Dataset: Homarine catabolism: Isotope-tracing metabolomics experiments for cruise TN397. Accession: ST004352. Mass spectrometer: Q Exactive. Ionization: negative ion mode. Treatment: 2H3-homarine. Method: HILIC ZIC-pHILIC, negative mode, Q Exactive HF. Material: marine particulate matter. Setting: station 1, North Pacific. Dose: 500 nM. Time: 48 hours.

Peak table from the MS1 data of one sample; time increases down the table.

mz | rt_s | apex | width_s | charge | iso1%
96.0079 | 1408 | 4.2e5 | 18 | - | -
94.9919 | 1408 | 2.7e5 | 61 | - | -
110.0236 | 1408 | 1.9e5 | 12 | - | -
134.0713 | 1408 | 1.3e5 | 28 | - | -
61.0358 | 1408 | 1.2e5 | 32 | - | -
147.0554 | 1408 | 7.5e4 | 22 | - | -
96.0443 | 1408 | 6.6e4 | 31 | - | -
99.9879 | 1408 | 6.2e4 | 61 | - | -
76.9968 | 1408 | 4.3e4 | 11 | - | -
144.0194 | 1408 | 4.2e4 | 6 | - | -
61.0006 | 1409 | 5.1e5 | 72 | - | -
147.0303 | 1409 | 1.3e5 | 31 | - | -
172.0508 | 1409 | 8.4e4 | 74 | - | -
167.0567 | 1409 | 8.0e4 | 37 | - | -
192.0773 | 1409 | 6.9e4 | 36 | - | -
171.1383 | 1409 | 5.4e4 | 23 | - | -
84.0443 | 1410 | 5.2e4 | 40 | - | -
214.0807 | 1411 | 7.3e4 | 15 | - | -
210.0783 | 1411 | 4.0e4 | 6 | - | -
119.0240 | 1413 | 5.3e5 | 42 | - | -
76.0028 | 1413 | 3.8e5 | 62 | - | -
94.0286 | 1413 | 3.3e5 | 24 | - | -
89.0133 | 1413 | 2.6e5 | 62 | - | -
202.0729 | 1413 | 1.6e5 | 29 | - | -
188.0572 | 1413 | 1.1e5 | 25 | - | -
176.0570 | 1413 | 1.0e5 | 17 | - | -
117.0447 | 1413 | 7.8e4 | 72 | - | -
68.0242 | 1413 | 7.5e4 | 32 | - | -
139.0614 | 1413 | 7.3e4 | 8 | - | -
191.0932 | 1413 | 7.3e4 | 43 | - | -
169.0610 | 1413 | 6.8e4 | 24 | - | -
178.0726 | 1413 | 6.0e4 | 8 | - | -
164.0570 | 1413 | 5.7e4 | 7 | - | -
80.0004 | 1413 | 5.3e4 | 18 | - | -
109.0144 | 1413 | 5.3e4 | 6 | - | -
114.0297 | 1413 | 4.8e4 | 40 | - | -
115.0026 | 1413 | 4.3e4 | 16 | - | -
61.0165 | 1413 | 5.1e5 | 14 | - | -
123.0553 | 1413 | 4.3e5 | 56 | - | -
67.0289 | 1413 | 3.2e5 | 43 | - | -
135.0301 | 1413 | 2.4e5 | 18 | - | -
110.0429 | 1413 | 2.1e5 | 64 | - | -
137.0458 | 1413 | 1.9e5 | 31 | - | -
159.0303 | 1413 | 9.7e4 | 9 | - | -
220.0835 | 1413 | 7.9e4 | 29 | - | -
143.0353 | 1413 | 6.7e4 | 33 | - | -
206.0679 | 1413 | 6.0e4 | 31 | - | -
145.0398 | 1413 | 5.0e4 | 7 | - | -
196.0720 | 1413 | 4.6e4 | 19 | - | -
61.0174 | 1414 | 3.2e5 | 10 | - | -
61.0087 | 1414 | 1.3e5 | 21 | - | -
219.0882 | 1414 | 7.5e4 | 30 | - | -
82.9598 | 1414 | 7.0e4 | 54 | - | -
117.0030 | 1414 | 5.0e4 | 42 | - | -
123.0189 | 1415 | 3.5e5 | 31 | - | -
213.0734 | 1415 | 8.0e4 | 9 | - | -
142.0401 | 1415 | 7.8e4 | 56 | - | -
121.0032 | 1415 | 7.1e4 | 22 | - | -
189.0412 | 1415 | 6.7e4 | 47 | - | -
120.0192 | 1416 | 2.8e5 | 44 | - | -
117.0196 | 1416 | 1.7e5 | 31 | - | -
228.0696 | 1417 | 5.1e4 | 37 | - | -
165.0297 | 1417 | 4.9e4 | 31 | - | -
120.0556 | 1418 | 4.6e5 | 36 | - | -
232.0837 | 1418 | 9.4e4 | 11 | - | -
66.0165 | 1418 | 8.1e4 | 31 | - | -
119.0352 | 1418 | 7.1e4 | 34 | - | -
185.0462 | 1418 | 6.4e4 | 57 | - | -
106.0160 | 1418 | 5.9e4 | 14 | - | -
174.0777 | 1418 | 5.5e4 | 18 | - | -
172.0066 | 1418 | 4.6e4 | 7 | - | -
111.0552 | 1419 | 4.4e5 | 70 | - | -
116.0243 | 1419 | 3.0e5 | 69 | - | -
177.0774 | 1419 | 1.7e5 | 63 | - | -
190.0616 | 1419 | 9.0e4 | 31 | - | -
207.0882 | 1419 | 7.2e4 | 27 | - | -
181.0724 | 1419 | 7.0e4 | 47 | - | -
142.0612 | 1419 | 6.7e4 | 33 | - | -
115.0057 | 1419 | 5.8e4 | 63 | - | -
96.9762 | 1419 | 5.7e4 | 33 | - | -
80.0127 | 1419 | 5.4e4 | 14 | - | -
128.0454 | 1419 | 5.4e4 | 29 | - | -
176.0822 | 1419 | 4.9e4 | 44 | - | -
120.9712 | 1419 | 4.5e4 | 43 | - | -
94.0116 | 1419 | 4.5e4 | 9 | - | -
82.0479 | 1419 | 3.9e4 | 14 | - | -
75.9934 | 1420 | 5.1e5 | 9 | - | -
61.0269 | 1420 | 9.5e4 | 43 | - | -
174.9404 | 1420 | 3.9e4 | 7 | - | -
183.0668 | 1422 | 4.9e4 | 8 | - | -
109.0225 | 1422 | 4.8e4 | 18 | - | -
146.0462 | 1422 | 4.4e4 | 8 | - | -
144.0193 | 1423 | 6.1e4 | 17 | - | -
153.0409 | 1423 | 5.0e4 | 31 | - | -
172.9759 | 1424 | 6.3e4 | 6 | - | -
139.0614 | 1424 | 4.1e4 | 23 | - | -
169.0512 | 1425 | 4.0e4 | 5 | - | -
196.0722 | 1425 | 5.0e4 | 8 | - | -
148.0143 | 1425 | 4.2e4 | 13 | - | -
111.0382 | 1425 | 3.9e4 | 9 | - | -
76.9688 | 1426 | 6.7e4 | 11 | - | -
126.0661 | 1426 | 4.5e4 | 8 | - | -
61.0172 | 1427 | 3.3e5 | 7 | - | -
61.0017 | 1428 | 2.2e5 | 18 | - | -
61.0086 | 1428 | 1.2e5 | 5 | - | -
195.0519 | 1428 | 5.4e4 | 7 | - | -
84.0207 | 1428 | 4.9e4 | 15 | - | -
137.0710 | 1428 | 4.4e4 | 5 | - | -
114.0549 | 1428 | 3.9e4 | 19 | - | -
190.9181 | 1429 | 4.3e4 | 8 | - | -
164.0569 | 1430 | 4.0e4 | 12 | - | -
130.0134 | 1432 | 4.1e4 | 6 | - | -
61.0086 | 1433 | 1.2e5 | 6 | - | -
106.0160 | 1433 | 6.0e4 | 15 | - | -
151.0251 | 1433 | 4.5e4 | 19 | - | -
124.0505 | 1434 | 4.3e5 | 6 | - | -
61.0044 | 1434 | 8.0e4 | 16 | - | -
169.0611 | 1434 | 5.6e4 | 18 | - | -
199.0619 | 1434 | 4.4e4 | 7 | - | -
61.0166 | 1435 | 5.5e5 | 4 | - | -
96.9685 | 1435 | 5.0e5 | 5 | - | -
61.9981 | 1435 | 1.1e5 | 44 | - | -
171.0403 | 1436 | 4.7e4 | 12 | - | -
96.9589 | 1437 | 2.3e5 | 11 | - | -
128.0455 | 1437 | 5.5e4 | 38 | - | -
143.0704 | 1437 | 4.4e4 | 14 | - | -
164.0651 | 1437 | 4.2e4 | 17 | - | -
87.0075 | 1438 | 3.8e5 | 53 | - | -
101.0232 | 1438 | 3.1e5 | 58 | - | -
117.0447 | 1438 | 5.6e4 | 33 | - | -
220.0835 | 1438 | 4.2e4 | 5 | - | -
101.9821 | 1438 | 3.8e4 | 7 | - | -
144.0293 | 1439 | 5.0e4 | 6 | - | -
63.9612 | 1440 | 7.3e4 | 18 | - | -
196.0722 | 1440 | 3.9e4 | 17 | - | -
61.0360 | 1442 | 9.1e4 | 42 | - | -
227.0573 | 1442 | 5.0e4 | 48 | - | -
94.9919 | 1443 | 2.9e5 | 24 | - | -
199.1698 | 1443 | 4.4e4 | 10 | - | -
92.9661 | 1443 | 3.9e4 | 15 | - | -
96.9762 | 1444 | 4.5e4 | 5 | - | -
192.0408 | 1444 | 3.9e4 | 11 | - | -
121.0033 | 1445 | 6.0e4 | 11 | - | -
109.0225 | 1445 | 4.9e4 | 5 | - | -
146.0543 | 1445 | 4.8e4 | 7 | - | -
115.0025 | 1445 | 4.1e4 | 6 | - | -
206.0565 | 1445 | 4.0e4 | 8 | - | -
93.0082 | 1446 | 5.1e5 | 27 | - | -
124.0140 | 1446 | 9.7e4 | 42 | - | -
214.0805 | 1446 | 8.1e4 | 32 | - | -
165.0297 | 1446 | 5.9e4 | 11 | - | -
166.0250 | 1446 | 5.2e4 | 24 | - | -
176.0571 | 1446 | 4.8e4 | 9 | - | -
158.0462 | 1446 | 4.4e4 | 6 | - | -
215.0095 | 1446 | 4.3e4 | 9 | - | -
143.0353 | 1446 | 4.0e4 | 10 | - | -
123.0189 | 1447 | 3.6e5 | 24 | - | -
96.9589 | 1447 | 2.8e5 | 5 | - | -
213.0735 | 1447 | 8.3e4 | 8 | - | -
127.0389 | 1447 | 6.4e4 | 13 | - | -
195.0519 | 1447 | 4.4e4 | 6 | - | -
233.0678 | 1448 | 4.9e4 | 9 | - | -
138.9134 | 1448 | 4.7e4 | 37 | - | -
82.0161 | 1448 | 4.0e4 | 13 | - | -
94.9919 | 1449 | 2.9e5 | 54 | - | -
117.0180 | 1449 | 1.5e5 | 57 | - | -
172.9761 | 1449 | 6.2e4 | 9 | - | -
75.9934 | 1449 | 5.0e5 | 56 | - | -
199.0618 | 1449 | 4.7e4 | 7 | - | -
124.0505 | 1450 | 4.4e5 | 20 | - | -
209.0674 | 1450 | 6.4e4 | 46 | - | -
142.0400 | 1451 | 5.0e4 | 39 | - | -
61.0087 | 1452 | 1.4e5 | 17 | - | -
99.0438 | 1452 | 5.8e4 | 24 | - | -
115.0025 | 1452 | 4.3e4 | 15 | - | -
101.0596 | 1453 | 2.1e5 | 199 | - | -
148.0143 | 1453 | 4.5e4 | 6 | - | -
216.0889 | 1454 | 5.5e4 | 17 | - | -
218.0679 | 1455 | 5.1e4 | 16 | - | -
143.0704 | 1456 | 5.1e4 | 6 | - | -
228.0696 | 1456 | 4.6e4 | 14 | - | -
119.0603 | 1456 | 4.2e4 | 11 | - | -
96.9762 | 1456 | 4.2e4 | 7 | - | -
61.0010 | 1457 | 3.8e5 | 6 | - | -
207.9527 | 1458 | 6.3e4 | 58 | - | -
135.9441 | 1458 | 4.6e4 | 9 | - | -
174.0413 | 1458 | 4.1e4 | 6 | - | -
119.0351 | 1459 | 5.0e4 | 5 | - | -
173.0824 | 1459 | 4.6e4 | 21 | - | -
84.0206 | 1459 | 4.4e4 | 28 | - | -
195.0518 | 1459 | 4.4e4 | 7 | - | -
105.0446 | 1460 | 4.6e5 | 45 | - | -
154.0613 | 1460 | 1.7e5 | 63 | - | -
117.0295 | 1460 | 5.1e4 | 6 | - | -
158.0156 | 1460 | 4.1e4 | 18 | - | -
120.0273 | 1460 | 4.1e4 | 6 | - | -
126.0661 | 1460 | 4.0e4 | 7 | - | -
192.0408 | 1460 | 3.9e4 | 8 | - | -
72.9919 | 1461 | 4.5e5 | 61 | - | -
198.0225 | 1461 | 6.0e4 | 16 | - | -
112.0221 | 1461 | 5.6e4 | 6 | - | -
192.0772 | 1461 | 5.6e4 | 42 | - | -
223.0832 | 1461 | 5.2e4 | 9 | - | -
114.0549 | 1461 | 5.1e4 | 54 | - | -
84.0442 | 1462 | 4.9e4 | 6 | - | -
87.0075 | 1462 | 4.6e5 | 27 | - | -
117.0031 | 1462 | 4.6e4 | 8 | - | -
61.0016 | 1463 | 3.2e5 | 6 | - | -
61.0087 | 1463 | 1.2e5 | 32 | - | -
165.0492 | 1463 | 3.8e4 | 6 | - | -
109.0225 | 1464 | 5.6e4 | 6 | - | -
127.0389 | 1464 | 5.0e4 | 18 | - | -
76.9687 | 1465 | 4.5e4 | 32 | - | -
80.0130 | 1465 | 4.0e4 | 12 | - | -
99.0439 | 1466 | 4.4e4 | 9 | - | -
186.0777 | 1468 | 5.5e4 | 16 | - | -
206.0679 | 1468 | 4.4e4 | 8 | - | -
117.0447 | 1469 | 5.9e4 | 5 | - | -
153.0409 | 1469 | 5.6e4 | 20 | - | -
138.9134 | 1469 | 4.6e4 | 9 | - | -
138.0379 | 1469 | 4.2e4 | 23 | - | -
115.0056 | 1470 | 4.4e4 | 13 | - | -
164.0821 | 1470 | 3.9e4 | 8 | - | -
216.0888 | 1472 | 5.0e4 | 20 | - | -
147.0554 | 1473 | 5.5e4 | 29 | - | -
123.0189 | 1474 | 4.0e5 | 49 | - | -
135.0383 | 1474 | 6.6e4 | 22 | - | -
61.0042 | 1474 | 6.4e4 | 21 | - | -
218.0680 | 1474 | 5.8e4 | 19 | - | -
189.0412 | 1474 | 5.6e4 | 29 | - | -
172.9761 | 1474 | 5.6e4 | 41 | - | -
157.0609 | 1474 | 5.1e4 | 33 | - | -
84.0206 | 1474 | 4.7e4 | 9 | - | -
151.0251 | 1474 | 4.6e4 | 8 | - | -
141.0295 | 1474 | 2.4e5 | 57 | - | -
112.9981 | 1474 | 2.2e5 | 75 | - | -
115.0137 | 1474 | 2.1e5 | 51 | - | -
165.0297 | 1474 | 6.5e4 | 24 | - | -
196.0721 | 1474 | 5.4e4 | 20 | - | -
80.0127 | 1474 | 4.7e4 | 7 | - | -
131.0450 | 1474 | 4.6e4 | 11 | - | -
171.0403 | 1474 | 4.6e4 | 27 | - | -
112.0267 | 1474 | 4.3e4 | 19 | - | -
117.0030 | 1474 | 4.0e4 | 8 | - | -
114.0185 | 1475 | 5.0e5 | 62 | - | -
140.0455 | 1475 | 4.7e5 | 107 | - | -
84.0191 | 1475 | 4.0e5 | 109 | - | -
102.0185 | 1475 | 2.1e5 | 40 | - | -
135.0301 | 1475 | 1.8e5 | 35 | - | -
153.0296 | 1475 | 1.6e5 | 43 | - | -
168.0770 | 1475 | 7.3e4 | 114 | - | -
124.0579 | 1475 | 4.8e4 | 28 | - | -
227.0574 | 1475 | 4.4e4 | 12 | - | -
165.0661 | 1475 | 4.0e4 | 9 | - | -
111.0552 | 1476 | 4.5e5 | 65 | - | -
101.0344 | 1476 | 2.8e5 | 87 | - | -
126.0298 | 1476 | 2.7e5 | 34 | - | -
129.0295 | 1476 | 2.6e5 | 68 | - | -
93.0194 | 1476 | 8.0e4 | 9 | - | -
208.9495 | 1476 | 6.2e4 | 64 | - | -
232.0836 | 1476 | 6.0e4 | 11 | - | -
169.0610 | 1476 | 5.6e4 | 35 | - | -
192.0408 | 1476 | 5.6e4 | 21 | - | -
200.0572 | 1476 | 5.5e4 | 20 | - | -
112.0222 | 1477 | 4.8e4 | 27 | - | -
61.0030 | 1478 | 7.7e4 | 7 | - | -
172.0508 | 1478 | 6.9e4 | 9 | - | -
157.0112 | 1481 | 9.2e4 | 15 | - | -
195.0518 | 1481 | 6.0e4 | 27 | - | -
75.0187 | 1482 | 5.9e4 | 56 | - | -
139.0615 | 1482 | 5.0e4 | 14 | - | -
207.0882 | 1483 | 5.9e4 | 35 | - | -
76.0028 | 1484 | 4.9e5 | 36 | - | -
112.0141 | 1484 | 1.2e5 | 35 | - | -
109.0032 | 1484 | 1.1e5 | 21 | - | -
63.9612 | 1484 | 5.6e4 | 12 | - | -
197.0675 | 1484 | 5.0e4 | 25 | - | -
101.9821 | 1484 | 4.7e4 | 13 | - | -
88.9869 | 1484 | 4.4e4 | 7 | - | -
214.0787 | 1484 | 3.9e4 | 8 | - | -
124.0505 | 1485 | 5.3e5 | 40 | - | -
124.0141 | 1485 | 1.0e5 | 17 | - | -
124.9981 | 1485 | 4.8e4 | 11 | - | -
84.0206 | 1485 | 4.6e4 | 17 | - | -
144.0292 | 1486 | 7.9e4 | 22 | - | -
82.0160 | 1486 | 5.3e4 | 18 | - | -
226.8783 | 1486 | 4.6e4 | 12 | - | -
120.0273 | 1486 | 3.9e4 | 7 | - | -
96.9589 | 1487 | 4.3e5 | 4 | - | -
112.0392 | 1487 | 2.4e5 | 99 | - | -
131.9904 | 1487 | 7.2e4 | 30 | - | -
222.9295 | 1487 | 6.7e4 | 83 | - | -
110.0236 | 1488 | 2.9e5 | 86 | - | -
102.0185 | 1488 | 2.1e5 | 16 | - | -
125.0709 | 1488 | 4.7e4 | 15 | - | -
151.0140 | 1488 | 4.7e4 | 28 | - | -
206.0680 | 1488 | 4.5e4 | 8 | - | -
61.0367 | 1488 | 7.4e4 | 18 | - | -
80.9156 | 1489 | 1.6e5 | 84 | - | -
61.0174 | 1490 | 5.2e5 | 4 | - | -
186.0778 | 1491 | 4.5e4 | 10 | - | -
96.9686 | 1492 | 5.0e5 | 4 | - | -
61.0010 | 1492 | 4.2e5 | 11 | - | -
61.0048 | 1493 | 8.7e4 | 9 | - | -
157.0609 | 1493 | 4.7e4 | 6 | - | -
165.0490 | 1493 | 4.7e4 | 13 | - | -
151.0252 | 1493 | 4.6e4 | 8 | - | -
109.0224 | 1493 | 4.1e4 | 13 | - | -
232.0839 | 1494 | 4.2e4 | 10 | - | -
84.0443 | 1496 | 4.3e4 | 18 | - | -
138.9134 | 1496 | 3.8e4 | 19 | - | -
